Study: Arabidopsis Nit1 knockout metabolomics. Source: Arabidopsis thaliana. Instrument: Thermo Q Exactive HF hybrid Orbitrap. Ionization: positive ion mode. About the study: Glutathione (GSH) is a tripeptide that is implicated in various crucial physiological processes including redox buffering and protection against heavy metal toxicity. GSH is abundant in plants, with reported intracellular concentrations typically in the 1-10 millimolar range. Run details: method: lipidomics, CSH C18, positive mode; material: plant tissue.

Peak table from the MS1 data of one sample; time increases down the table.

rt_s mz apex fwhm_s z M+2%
292 919.5593 9.0e5 11 - -
293 946.6476 5.0e6 3 1 18
293 951.6011 4.4e6 3 1 23
293 425.8019 2.5e6 4 2 -
293 604.4951 1.7e6 3 1 -
293 869.5431 7.2e5 3 1 38
293 838.5975 5.8e5 3 1 -
293 368.2352 5.1e5 3 - -
293 214.1022 1.1e6 7 - -
293 416.3651 5.2e5 3 - -
294 232.1198 1.4e6 21 - -
294 236.0742 8.2e5 13 - -
294 554.5151 3.8e6 3 1 7
294 197.1732 2.9e6 22 - -
295 863.5656 3.4e6 3 1 10
295 786.5733 3.2e6 3 1 12
295 885.5489 1.3e6 3 1 29
295 765.6191 9.6e5 3 1 -
295 816.6511 8.8e5 8 1 -
295 800.6564 6.9e5 3 1 -
295 187.0578 4.9e5 10 - -
295 791.5296 4.9e5 2 - -
295 771.5154 4.3e6 2 1 16
295 794.5919 2.8e6 2 1 -
295 728.5244 1.5e6 3 - -
295 784.5489 8.6e5 3 1 -
295 429.3734 5.6e5 7 - -
295 808.5942 3.5e6 3 1 23
295 404.7784 2.6e6 3 2 -
295 809.5529 1.1e6 3 - -
295 972.6642 5.4e5 4 1 -
295 775.5344 5.0e5 3 1 -
295 144.3772 4.9e5 3 - -
296 744.5637 4.7e6 3 1 10
296 214.0778 1.4e6 12 - -
296 903.5646 1.3e6 3 - -
296 216.0951 9.1e5 16 - -
296 217.0889 8.8e5 18 - -
296 572.5257 8.7e5 3 - -
296 159.0305 7.5e5 10 - -
296 392.7786 5.7e5 3 - -
296 466.5351 1.1e6 3 - -
296 740.5222 6.2e5 2 - -
297 563.5036 1.8e6 3 1 -
297 770.0615 1.5e6 2 - -
298 190.1459 2.9e6 3 - -
298 124.9999 1.7e6 3 - -
298 759.9521 1.6e6 2 - -
298 764.3233 1.4e6 4 - -
298 311.2584 3.2e6 3 - -
298 758.1745 2.8e6 2 - -
298 190.3916 6.2e5 3 - -
298 190.3959 5.0e5 3 - -
299 752.8577 2.6e6 3 - -
299 758.2111 1.4e6 5 2 -
300 575.5046 5.1e6 4 1 -
300 593.5146 3.0e6 3 1 -
300 233.6577 1.3e6 4 - -
300 304.2086 1.1e6 1 - -
300 233.6646 8.9e5 3 - -
300 263.2371 8.9e5 3 - -
300 233.9088 7.8e5 3 - -
301 691.5116 3.0e6 6 - -
301 782.5682 1.5e6 4 - -
301 215.0884 8.1e5 3 - -
301 339.2900 2.0e6 3 1 -
301 309.2429 1.8e6 3 - -
301 887.4953 1.4e6 3 - -
301 232.1199 1.4e6 3 - -
302 536.1665 2.5e6 3 1 -
302 784.9968 7.2e5 3 - -
302 800.6556 6.8e5 3 - -
302 573.4884 4.1e6 6 1 -
302 192.6413 1.7e6 4 - -
302 923.5190 1.5e6 3 1 -
302 719.5882 1.4e6 2 - -
302 753.5521 1.3e6 2 - -
302 814.5616 8.3e5 2 - -
302 939.5139 8.1e5 2 1 -
302 747.6089 7.7e5 4 - -
302 281.1657 6.9e5 1 - -
302 405.2803 6.7e5 3 - -
303 335.2584 4.2e6 3 1 -
303 196.3996 3.3e6 4 - -
303 754.5388 2.1e6 4 - -
303 962.6693 1.2e6 4 - -
303 192.6468 1.2e6 4 - -
303 784.1911 1.0e6 2 - -
303 192.8922 9.6e5 2 - -
303 261.2221 9.2e5 2 - -
303 608.5264 9.0e5 2 - -
303 796.0773 8.5e5 2 - -
303 640.5872 8.1e5 3 - -
303 383.3678 1.1e6 3 - -
303 242.1210 6.1e5 6 - -
304 720.5557 1.4e6 3 1 -
304 755.5428 1.0e6 4 - -
304 350.2550 6.1e5 2 - -
304 762.2013 5.8e5 4 - -
304 909.5385 3.4e6 3 1 38
304 199.1449 1.4e6 4 - -
304 764.5386 9.2e5 4 - -
304 760.2020 7.3e5 4 - -
304 692.5146 7.3e5 4 - -
304 783.5745 6.9e5 10 - -
304 395.3680 6.8e5 3 - -
304 199.3958 6.7e5 4 - -
305 599.5046 3.0e6 3 1 9
305 824.6266 2.6e6 4 1 20
305 792.5762 2.3e6 3 1 -
305 603.5357 2.1e6 3 1 -
305 903.5650 1.8e6 3 1 24
305 236.1680 1.5e6 5 - -
305 615.2461 1.3e6 3 1 -
305 756.5545 1.2e6 5 1 -
305 817.5241 1.2e6 4 - -
305 199.1509 8.5e5 4 - -
305 840.6129 8.1e5 4 - -
305 907.5198 8.1e5 2 - -
305 187.0619 7.5e5 4 - -
305 966.6214 6.8e5 3 - -
305 925.5337 5.2e6 3 1 43
305 324.2174 3.3e6 4 1 -
305 214.1019 1.5e6 4 - -
305 905.5074 9.3e5 2 1 -
305 217.0890 9.3e5 8 - -
305 838.6422 6.1e5 1 - -
305 301.1411 1.0e6 2 - -
305 233.1124 5.0e5 7 - -
306 965.6195 1.3e6 4 - -
306 366.2644 9.9e5 7 - -
306 300.1450 9.1e5 7 - -
306 436.3429 9.0e5 3 - -
306 823.6049 8.9e5 3 - -
306 206.0897 7.9e5 7 - -
306 818.5278 5.4e5 4 1 -
306 478.3897 5.2e5 4 - -
306 554.4636 4.9e5 2 - -
307 738.5053 4.2e6 4 1 -
307 872.6395 2.0e6 3 1 -
307 429.3735 4.9e5 3 - -
307 924.2698 1.5e6 3 1 60
307 202.6469 7.6e5 3 - -
307 586.4394 6.6e5 3 - -
307 414.3035 5.9e5 2 - -
309 413.8019 9.8e5 2 - -
309 475.3788 5.8e5 2 - -
309 179.6338 5.7e5 3 - -
309 716.1927 5.3e5 3 - -
309 827.5994 5.1e5 3 - -
309 732.5542 4.9e6 3 1 9
309 179.3782 3.7e6 3 - -
309 179.3833 2.5e6 3 - -
309 554.5156 2.1e6 3 1 -
309 717.4674 1.2e6 3 - -
309 179.6290 8.1e5 3 - -
309 803.6290 7.5e5 4 - -
309 184.0736 1.1e6 3 - -
309 922.6427 1.0e6 3 - -
309 804.6319 6.4e5 4 - -
310 923.5181 4.6e6 3 1 34
310 196.3938 3.7e6 3 - -
310 196.3996 2.3e6 3 - -
310 196.1488 4.8e6 3 2 -
310 895.5232 1.1e6 3 1 -
310 304.2085 8.7e5 3 - -
310 784.1987 6.0e5 3 - -
311 812.1537 5.0e5 3 - -
312 840.5877 4.4e6 3 1 16
312 619.5309 4.1e6 4 1 10
312 806.5683 4.1e6 3 1 11
312 219.0479 8.2e5 6 - -
312 547.4009 5.4e5 3 - -
312 868.6447 5.2e5 4 - -
312 214.0743 5.1e5 2 - -
312 556.5310 2.7e6 2 1 -
312 160.0230 5.7e5 7 - -
312 764.5238 1.9e6 2 1 -
312 335.2586 9.7e5 3 - -
312 601.5190 9.3e5 4 - -
312 185.6314 8.4e5 3 - -
312 643.5313 7.1e5 3 1 -
312 436.3430 5.7e5 4 - -
312 185.6366 5.4e5 3 - -
312 165.0914 5.3e5 2 - -
313 827.5651 2.0e6 2 1 -
313 580.4944 1.4e6 2 1 -
313 341.3056 9.1e5 2 1 -
313 214.0999 8.6e5 3 - -
313 801.5506 8.3e5 2 - -
313 894.6216 7.0e5 3 1 -
313 393.2797 6.5e5 3 - -
313 892.6516 6.4e5 3 1 -
313 478.3901 5.8e5 2 - -
313 986.6799 1.6e6 4 1 37
313 991.6347 8.8e5 2 - -
313 778.5959 7.3e5 3 - -
313 350.2548 6.1e5 16 - -
313 517.4859 5.5e5 3 - -
314 475.3790 7.3e5 4 1 -
